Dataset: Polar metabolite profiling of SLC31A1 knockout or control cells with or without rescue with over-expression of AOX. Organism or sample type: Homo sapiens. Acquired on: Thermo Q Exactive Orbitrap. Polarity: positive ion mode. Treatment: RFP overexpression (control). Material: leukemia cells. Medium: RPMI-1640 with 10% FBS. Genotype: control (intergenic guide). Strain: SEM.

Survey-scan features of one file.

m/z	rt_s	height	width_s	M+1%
480.115	521	1.8e5	18	-
86.096	521	1.3e5	15	-
293.086	522	3.5e5	37	-
373.053	522	2.9e5	12	-
230.027	522	1.8e5	18	-
131.082	522	1.4e5	10	-
297.057	522	1.1e5	15	-
367.101	522	1.0e5	10	-
321.079	522	1.0e5	37	-
157.074	522	1.0e5	22	-
377.070	522	8.5e4	39	-
407.128	522	5.6e4	10	-
232.043	524	3.3e5	16	-
296.097	524	3.1e5	18	-
333.064	524	2.3e5	24	-
264.071	524	2.0e5	13	-
292.102	524	1.8e5	97	-
270.054	524	1.7e5	22	-
289.054	524	1.6e5	22	-
258.003	524	1.3e5	16	-
258.054	524	1.3e5	34	-
230.079	524	1.3e5	10	-
351.055	524	1.2e5	21	-
552.102	524	1.2e5	13	-
201.051	524	1.1e5	13	-
351.071	524	1.1e5	7	-
562.103	524	1.0e5	16	-
361.123	524	8.1e4	30	-
132.106	524	7.6e4	9	-
148.004	525	3.1e5	18	-
433.107	525	2.6e5	37	-
261.060	525	2.6e5	19	-
218.066	525	2.2e5	16	-
611.081	525	2.1e5	10	-
398.031	525	2.0e5	12	-
332.097	525	1.9e5	16	-
501.066	525	1.9e5	9	-
773.069	525	1.9e5	9	-
127.021	525	1.7e5	10	-
304.065	525	1.7e5	24	-
285.058	525	1.7e5	15	-
314.107	525	1.7e5	18	-
315.069	525	1.6e5	15	-
284.097	525	1.6e5	18	-
447.112	525	1.4e5	18	-
143.048	525	1.3e5	18	-
282.081	525	1.3e5	19	-
273.018	525	1.2e5	10	-
84.043	525	1.1e5	16	-
243.050	525	1.1e5	18	-
436.107	525	1.0e5	16	-
185.044	525	1.0e5	13	-
626.076	525	9.6e4	6	-
450.104	525	9.6e4	21	-
320.097	525	9.2e4	85	-
101.017	525	8.6e4	19	-
329.086	525	8.4e4	30	-
158.045	525	8.2e4	18	-
127.039	525	7.4e4	9	-
286.113	525	7.3e4	16	-
317.085	525	7.3e4	18	-
378.102	525	7.0e4	9	-
376.067	525	6.7e4	13	-
281.105	525	6.6e4	15	-
127.019	525	6.5e4	12	-
399.011	527	3.2e5	21	-
324.091	527	2.9e5	18	-
292.114	527	2.9e5	22	-
405.099	527	2.2e5	22	-
523.048	527	2.0e5	10	-
156.029	527	1.9e5	21	-
373.036	527	1.8e5	12	-
307.065	527	1.7e5	15	-
333.102	527	1.6e5	15	-
376.050	527	1.6e5	6	-
335.015	527	1.5e5	10	-
267.118	527	1.5e5	24	-
108.011	527	1.3e5	15	-
396.112	527	1.3e5	21	-
128.034	527	1.3e5	33	-
736.097	527	1.2e5	12	-
227.055	527	1.1e5	25	-
485.074	527	1.1e5	22	-
350.107	527	1.0e5	43	-
215.055	527	1.0e5	18	-
305.049	527	7.4e4	13	-
387.102	527	7.3e4	15	-
291.069	528	2.9e5	16	-
400.143	528	1.9e5	22	-
233.065	528	1.5e5	18	-
370.096	528	1.4e5	15	-
208.045	528	1.4e5	24	-
374.129	528	1.4e5	13	-
98.984	528	1.3e5	10	-
246.061	528	1.1e5	18	-
253.033	528	9.4e4	6	-
413.036	528	7.6e4	12	-
214.032	528	6.8e4	15	-
95.013	530	3.1e5	16	-
237.006	530	2.9e5	15	-
